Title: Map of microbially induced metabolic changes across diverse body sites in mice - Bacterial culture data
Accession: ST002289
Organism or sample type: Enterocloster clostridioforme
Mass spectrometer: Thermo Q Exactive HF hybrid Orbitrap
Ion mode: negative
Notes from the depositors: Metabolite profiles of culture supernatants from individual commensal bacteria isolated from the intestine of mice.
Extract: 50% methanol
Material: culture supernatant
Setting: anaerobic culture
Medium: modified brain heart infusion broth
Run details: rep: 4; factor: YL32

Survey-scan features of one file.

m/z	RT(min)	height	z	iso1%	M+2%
600.247	4.93	4.5e4	1	27	-
283.053	4.93	3.6e4	-	-	-
197.056	4.93	3.4e4	-	-	-
300.082	4.93	2.5e4	-	-	-
160.007	4.93	2.5e4	-	-	-
397.207	4.93	1.6e4	-	-	-
322.064	4.93	1.6e4	-	-	-
395.228	4.93	1.2e4	-	-	-
374.129	4.93	1.2e4	-	-	-
239.076	4.93	1.1e4	-	-	-
287.745	4.93	1.1e4	-	-	-
500.172	4.93	9.9e3	-	-	-
305.069	4.94	7.7e4	1	10	-
271.129	4.94	6.0e4	1	15	-
404.181	4.94	5.4e4	1	19	-
187.071	4.94	3.6e4	-	-	-
128.008	4.94	3.0e4	-	-	-
209.066	4.94	2.8e4	-	-	-
125.046	4.94	2.7e4	-	-	-
127.051	4.94	2.3e4	-	-	-
239.027	4.94	1.7e4	-	-	-
356.127	4.94	1.4e4	-	-	-
413.181	4.95	2.1e4	-	-	-
159.869	4.95	1.6e4	-	-	-
340.150	4.95	1.5e4	-	-	-
89.040	4.95	1.5e4	-	-	-
246.097	4.95	1.0e4	-	-	-
74.024	4.97	1.6e4	-	-	-
406.142	4.98	5.0e4	1	19	-
508.275	4.98	2.5e4	1	24	-
317.134	4.98	1.7e4	-	-	-
144.959	4.98	1.2e4	-	-	-
117.030	4.98	1.1e4	-	-	-
210.037	4.98	1.1e4	-	-	-
146.045	4.99	8.3e4	-	-	-
249.807	4.99	3.2e4	-	-	-
345.129	4.99	2.5e4	-	-	-
461.181	4.99	1.5e4	-	-	-
348.131	5.00	5.4e4	1	12	27
181.071	5.00	5.2e4	-	-	-
375.150	5.00	4.4e4	-	-	-
745.354	5.00	4.2e4	1	43	-
116.920	5.00	3.0e4	-	-	-
397.171	5.00	3.0e4	-	-	-
259.815	5.00	2.1e4	-	-	-
226.082	5.00	1.7e4	-	-	-
440.067	5.00	1.6e4	-	-	-
322.935	5.00	1.2e4	-	-	-
380.142	5.00	1.2e4	-	-	-
324.932	5.00	1.2e4	-	-	-
373.123	5.02	6.7e4	-	-	-
319.095	5.02	4.6e4	-	-	-
456.179	5.02	3.5e4	1	28	-
427.197	5.02	1.2e4	-	-	-
223.071	5.03	8.5e4	1	9	-
180.066	5.03	6.6e4	-	-	-
159.869	5.03	3.0e4	-	-	-
128.062	5.03	2.3e4	-	-	-
168.066	5.03	1.3e4	-	-	-
275.087	5.03	1.3e4	-	-	-
232.081	5.03	1.2e4	-	-	-
257.818	5.04	7.2e4	-	-	-
246.061	5.04	5.5e4	1	8	-
375.129	5.04	2.0e4	-	-	-
419.155	5.04	1.4e4	-	-	-
89.008	5.04	1.4e4	-	-	-
326.090	5.05	2.6e4	-	-	-
411.223	5.05	2.0e4	-	-	-
132.030	5.07	3.8e4	-	-	-
334.116	5.07	3.3e4	-	-	-
353.109	5.07	1.5e4	-	-	-
227.076	5.07	1.5e4	-	-	-
181.071	5.08	9.2e4	1	6	-
255.821	5.08	6.8e4	-	-	-
346.139	5.08	6.4e4	1	19	-
84.990	5.08	5.8e4	-	-	-
361.135	5.08	2.1e4	-	-	-
582.312	5.08	1.9e4	-	-	-
230.012	5.08	1.7e4	-	-	-
383.155	5.08	1.6e4	-	-	-
336.113	5.08	1.0e4	-	-	-
187.024	5.09	6.5e4	1	6	-
249.807	5.09	4.8e4	-	-	-
167.836	5.09	4.2e4	-	-	-
169.833	5.09	3.8e4	-	-	-
230.066	5.09	2.6e4	-	-	-
381.084	5.09	2.5e4	-	-	-
242.102	5.09	1.6e4	-	-	-
201.039	5.09	1.3e4	-	-	-
278.827	5.09	1.1e4	-	-	-
455.213	5.10	3.1e4	-	-	-
397.207	5.10	2.5e4	1	19	-
169.834	5.10	1.7e4	-	-	-
171.831	5.10	1.4e4	-	-	-
375.139	5.10	1.4e4	-	-	-
126.067	5.12	1.4e4	-	-	-
249.807	5.13	4.0e4	-	-	-
174.040	5.13	3.7e4	-	-	-
185.948	5.13	2.8e4	-	-	-
220.027	5.14	7.2e4	1	6	-
186.040	5.14	2.6e4	-	-	-
324.155	5.14	2.0e4	-	-	-
404.144	5.14	1.6e4	-	-	-
377.027	5.14	1.6e4	-	-	-
560.208	5.14	1.5e4	-	-	-
186.973	5.14	1.4e4	-	-	-
333.061	5.14	1.3e4	-	-	-
382.100	5.14	1.2e4	-	-	-
89.009	5.14	1.2e4	-	-	-
171.830	5.14	1.1e4	-	-	-
159.029	5.15	5.7e4	-	-	-
360.118	5.15	5.4e4	1	20	-
218.066	5.15	5.2e4	-	-	-
390.165	5.15	3.6e4	1	19	-
311.079	5.15	3.6e4	1	21	36
445.153	5.15	3.4e4	1	23	-
338.098	5.15	3.4e4	-	-	-
190.017	5.15	2.5e4	-	-	-
551.212	5.15	2.1e4	1	26	-
136.861	5.15	2.0e4	-	-	-
441.233	5.15	1.8e4	1	24	-
435.943	5.15	1.5e4	-	-	-
437.940	5.15	1.3e4	-	-	-
375.027	5.15	1.3e4	-	-	-
421.032	5.15	1.2e4	-	-	-
276.100	5.15	1.1e4	-	-	-
403.014	5.15	1.0e4	-	-	-
260.022	5.17	3.0e4	-	-	-
159.869	5.18	4.3e4	-	-	-
562.247	5.18	4.0e4	1	31	-
530.236	5.18	1.9e4	-	-	-
495.257	5.18	1.6e4	-	-	-
217.034	5.18	1.4e4	-	-	-
243.134	5.18	1.4e4	-	-	-
557.255	5.18	1.2e4	-	-	-
257.113	5.19	8.0e4	1	9	-
200.055	5.19	3.6e4	-	-	-
535.184	5.19	3.5e4	-	-	-
185.949	5.19	3.2e4	-	-	-
290.102	5.19	2.1e4	-	-	-
290.032	5.19	1.4e4	-	-	-
221.066	5.19	1.2e4	-	-	-
295.051	5.20	8.9e4	1	10	25
419.915	5.20	3.9e4	-	-	-
421.912	5.20	3.7e4	-	-	-
358.999	5.20	3.6e4	-	-	-
386.986	5.20	3.5e4	-	-	-
284.124	5.20	3.3e4	-	-	-
360.999	5.20	3.1e4	-	-	-
260.071	5.20	3.0e4	-	-	-
260.074	5.20	3.0e4	-	-	-
404.181	5.20	2.7e4	-	-	-
544.180	5.20	2.6e4	-	-	-
318.057	5.20	2.5e4	-	-	-
317.033	5.20	2.5e4	-	-	-
343.035	5.20	2.4e4	-	-	-
405.004	5.20	2.4e4	-	-	-
366.072	5.20	2.1e4	-	-	-
388.116	5.20	2.1e4	-	-	-
215.085	5.20	1.7e4	-	-	-
371.088	5.20	1.5e4	-	-	-
353.997	5.20	1.4e4	-	-	-
410.098	5.20	1.3e4	-	-	-
362.995	5.20	1.3e4	-	-	-
409.207	5.20	1.2e4	-	-	-
395.049	5.20	1.2e4	-	-	-
423.909	5.20	1.1e4	-	-	-
285.144	5.20	1.1e4	-	-	-
281.056	5.20	1.1e4	-	-	-
483.244	5.21	2.0e4	1	24	-
182.056	5.23	1.7e4	-	-	-
137.046	5.23	1.1e4	-	-	-
157.061	5.24	6.2e4	-	-	-
330.111	5.24	4.3e4	-	-	-
455.213	5.24	2.4e4	-	-	-
272.124	5.24	1.1e4	-	-	-
136.862	5.25	6.1e4	-	-	-
455.249	5.25	1.9e4	1	24	-
108.935	5.25	1.7e4	-	-	-
240.050	5.25	1.1e4	-	-	-
185.027	5.26	1.3e4	-	-	-
342.165	5.28	8.9e4	1	17	-
310.064	5.28	4.1e4	1	9	-
327.093	5.28	1.3e4	-	-	-
230.113	5.28	1.2e4	-	-	-
196.921	5.28	1.2e4	-	-	-
278.053	5.28	1.1e4	-	-	-
162.838	5.29	8.2e4	-	-	-
160.841	5.29	8.1e4	-	-	-
129.019	5.29	7.3e4	-	-	-
85.029	5.29	2.0e4	-	-	-
310.118	5.29	1.7e4	-	-	-
334.116	5.29	1.7e4	-	-	-
111.008	5.29	1.6e4	-	-	-
278.069	5.29	1.5e4	-	-	-
366.126	5.29	1.1e4	-	-	-
154.098	5.29	1.1e4	-	-	-
164.835	5.30	2.3e4	-	-	-
383.192	5.30	2.0e4	-	-	-
181.050	5.30	1.4e4	-	-	-
227.048	5.30	1.3e4	-	-	-
216.098	5.30	1.0e4	-	-	-
374.129	5.32	1.6e4	-	-	-
183.029	5.32	1.3e4	-	-	-
110.035	5.32	1.1e4	-	-	-
226.035	5.33	3.8e4	-	-	-
183.847	5.33	3.5e4	-	-	-
263.102	5.33	2.0e4	-	-	-
185.844	5.33	2.0e4	-	-	-
356.145	5.33	1.9e4	-	-	-
90.933	5.34	8.7e4	-	-	-
84.990	5.34	5.5e4	-	-	-
404.181	5.34	4.6e4	1	26	-
164.057	5.34	4.5e4	-	-	-
390.165	5.34	4.1e4	1	18	-
254.066	5.34	3.6e4	1	12	-
136.894	5.34	2.3e4	-	-	-
190.949	5.34	2.2e4	-	-	-
148.938	5.34	1.2e4	-	-	-
89.040	5.34	1.1e4	-	-	-
264.053	5.34	9.8e3	-	-	-
218.066	5.35	7.6e4	1	7	-
356.254	5.35	5.0e4	1	20	-
101.980	5.37	1.2e4	-	-	-
438.165	5.38	6.8e4	1	26	-
625.300	5.38	5.9e4	1	29	-
227.076	5.38	5.2e4	-	-	-
217.047	5.38	5.0e4	-	-	-
92.929	5.38	2.9e4	-	-	-
227.066	5.38	1.4e4	-	-	-
271.102	5.38	1.3e4	-	-	-
277.082	5.38	1.2e4	-	-	-
150.916	5.38	1.0e4	-	-	-
469.228	5.39	4.5e4	1	18	-
113.024	5.39	1.4e4	-	-	-
219.044	5.39	1.4e4	-	-	-
239.139	5.39	1.2e4	-	-	-
301.139	5.39	1.0e4	-	-	-
344.127	5.39	9.8e3	-	-	-
157.013	5.40	2.8e4	-	-	-
117.019	5.40	1.2e4	-	-	-
196.072	5.42	6.1e4	-	-	-
415.164	5.42	1.6e4	-	-	-
250.059	5.42	1.5e4	-	-	-
291.097	5.43	3.6e4	-	-	-
414.161	5.43	3.0e4	-	-	-
463.179	5.43	2.6e4	1	21	-
328.113	5.43	2.1e4	-	-	-
282.069	5.43	2.0e4	-	-	-
260.087	5.43	1.9e4	-	-	-
372.155	5.43	1.5e4	-	-	-
417.174	5.43	1.2e4	-	-	-
229.118	5.43	1.2e4	-	-	-
617.252	5.43	1.2e4	-	-	-
321.075	5.43	1.2e4	-	-	-
442.156	5.43	1.1e4	-	-	-
226.801	5.44	7.8e4	-	-	-
382.100	5.44	5.6e4	1	20	-
257.030	5.44	5.3e4	1	9	34
283.032	5.44	4.8e4	1	13	-
306.069	5.44	3.3e4	-	-	-
595.271	5.44	3.3e4	1	27	-
228.798	5.44	3.0e4	-	-	-
401.129	5.44	2.9e4	-	-	-
269.038	5.44	2.9e4	-	-	-
102.933	5.44	2.7e4	-	-	-
350.090	5.44	2.1e4	-	-	-
293.994	5.44	2.0e4	-	-	-
536.174	5.44	1.9e4	-	-	-
498.218	5.44	1.8e4	-	-	-
334.116	5.44	1.6e4	-	-	-
206.012	5.44	1.5e4	-	-	-
258.054	5.44	1.5e4	-	-	-
455.070	5.44	1.4e4	-	-	-
289.040	5.44	1.3e4	-	-	-
437.105	5.44	1.3e4	-	-	-
322.978	5.44	1.3e4	-	-	-
289.103	5.44	1.1e4	-	-	-
599.219	5.44	1.1e4	-	-	-
421.132	5.45	8.7e4	1	18	-
200.069	5.45	7.5e4	1	8	-
484.177	5.45	7.4e4	1	16	8
298.996	5.45	5.8e4	1	13	102
345.001	5.45	5.4e4	1	12	-
345.092	5.45	4.8e4	1	18	-
226.799	5.45	4.6e4	-	-	-
171.040	5.45	4.6e4	-	-	-
326.983	5.45	4.4e4	-	-	-
221.053	5.45	4.3e4	-	-	-
195.810	5.45	3.3e4	-	-	-
302.992	5.45	2.4e4	-	-	-
381.150	5.45	2.3e4	-	-	-
361.909	5.45	2.3e4	-	-	-
203.818	5.45	2.0e4	-	-	-
359.912	5.45	1.9e4	-	-	-
199.804	5.45	1.7e4	-	-	-
560.234	5.45	1.6e4	-	-	-
161.056	5.45	1.4e4	-	-	-
118.050	5.45	1.2e4	-	-	-
400.147	5.45	1.2e4	-	-	-
335.046	5.46	4.0e4	-	-	-
197.807	5.46	3.6e4	-	-	-
311.085	5.46	2.7e4	1	22	-
273.001	5.46	1.8e4	-	-	-
629.265	5.46	1.8e4	-	-	-
255.821	5.46	1.3e4	-	-	-
104.928	5.46	1.2e4	-	-	-
339.999	5.46	1.1e4	-	-	-
257.818	5.46	1.1e4	-	-	-
568.260	5.46	9.9e3	-	-	-
330.111	5.47	8.1e4	1	14	-
180.813	5.47	6.6e4	-	-	-
180.812	5.47	6.6e4	-	-	-
182.810	5.47	2.2e4	-	-	-
344.145	5.47	1.8e4	-	-	-
300.979	5.47	1.1e4	-	-	-
530.190	5.47	1.0e4	-	-	-
220.766	5.48	7.8e4	-	-	-
272.748	5.48	3.8e4	-	-	-
226.760	5.48	3.2e4	-	-	-
274.055	5.50	9.3e4	1	10	-
305.080	5.50	7.3e4	1	13	-
328.150	5.50	4.8e4	1	14	-
204.790	5.50	2.3e4	-	-	-
443.140	5.50	2.0e4	-	-	-
206.788	5.50	1.6e4	-	-	-
146.906	5.50	1.2e4	-	-	-
208.786	5.50	1.1e4	-	-	-
148.904	5.50	1.1e4	-	-	-
265.043	5.51	6.2e4	1	8	-
225.087	5.51	3.6e4	-	-	-
290.102	5.51	2.1e4	-	-	-
171.029	5.51	1.9e4	-	-	-
344.127	5.51	1.3e4	-	-	-
296.037	5.51	1.1e4	-	-	-
189.040	5.51	1.1e4	-	-	-
162.838	5.52	7.5e4	-	-	-
160.841	5.52	7.3e4	-	-	-
287.123	5.52	4.6e4	1	11	-
369.176	5.52	2.1e4	-	-	-
183.847	5.53	3.2e4	-	-	-
164.835	5.53	2.2e4	-	-	-
222.043	5.53	1.2e4	-	-	-
271.129	5.53	1.1e4	-	-	-
184.108	5.55	5.3e4	-	-	-
139.984	5.55	2.3e4	-	-	-
185.844	5.55	1.8e4	-	-	-
230.113	5.55	1.4e4	-	-	-
260.022	5.55	1.3e4	-	-	-
194.923	5.56	8.1e4	-	-	-
324.080	5.56	2.6e4	-	-	-
243.134	5.56	2.5e4	-	-	-
270.145	5.56	2.5e4	-	-	-
385.150	5.56	1.8e4	-	-	-
185.949	5.56	1.7e4	-	-	-
566.281	5.56	1.5e4	-	-	-
269.124	5.56	1.4e4	-	-	-
174.040	5.57	8.8e4	1	6	-
243.170	5.57	5.9e4	1	8	-
282.069	5.57	4.5e4	-	-	-
503.212	5.57	3.1e4	1	31	-
92.929	5.57	2.8e4	-	-	-
299.098	5.57	2.4e4	-	-	-
526.232	5.57	2.3e4	1	24	-
388.171	5.57	1.9e4	-	-	-
322.072	5.57	1.8e4	-	-	-
260.087	5.57	1.8e4	-	-	-
304.113	5.57	1.3e4	-	-	-
443.191	5.57	1.1e4	-	-	-
89.009	5.57	1.1e4	-	-	-
252.056	5.57	1.0e4	-	-	-
250.059	5.58	3.0e4	-	-	-
194.996	5.58	1.5e4	-	-	-
113.035	5.58	1.4e4	-	-	-
125.035	5.58	1.3e4	-	-	-
441.233	5.61	2.1e4	-	-	-
351.092	5.61	1.7e4	-	-	-
375.139	5.61	1.6e4	-	-	-
329.134	5.61	1.4e4	-	-	-
288.119	5.61	1.3e4	-	-	-
130.929	5.62	1.4e4	-	-	-
270.108	5.62	1.1e4	-	-	-
392.142	5.64	5.6e4	1	16	-
259.092	5.64	4.1e4	-	-	-
82.946	5.64	1.9e4	-	-	-
84.943	5.64	1.2e4	-	-	-
166.053	5.65	6.4e4	-	-	-
291.097	5.65	4.2e4	1	16	-
609.286	5.65	1.2e4	-	-	-
453.197	5.65	1.2e4	-	-	-
509.234	5.65	9.9e3	-	-	-
227.077	5.66	4.4e4	-	-	-
157.870	5.66	3.3e4	1	15	-
190.017	5.66	1.3e4	-	-	-
306.106	5.66	1.2e4	-	-	-
433.112	5.66	1.1e4	-	-	-
320.100	5.66	1.1e4	-	-	-
404.169	5.67	2.5e4	1	24	41
188.056	5.67	2.5e4	-	-	-
425.202	5.69	6.6e4	1	17	-
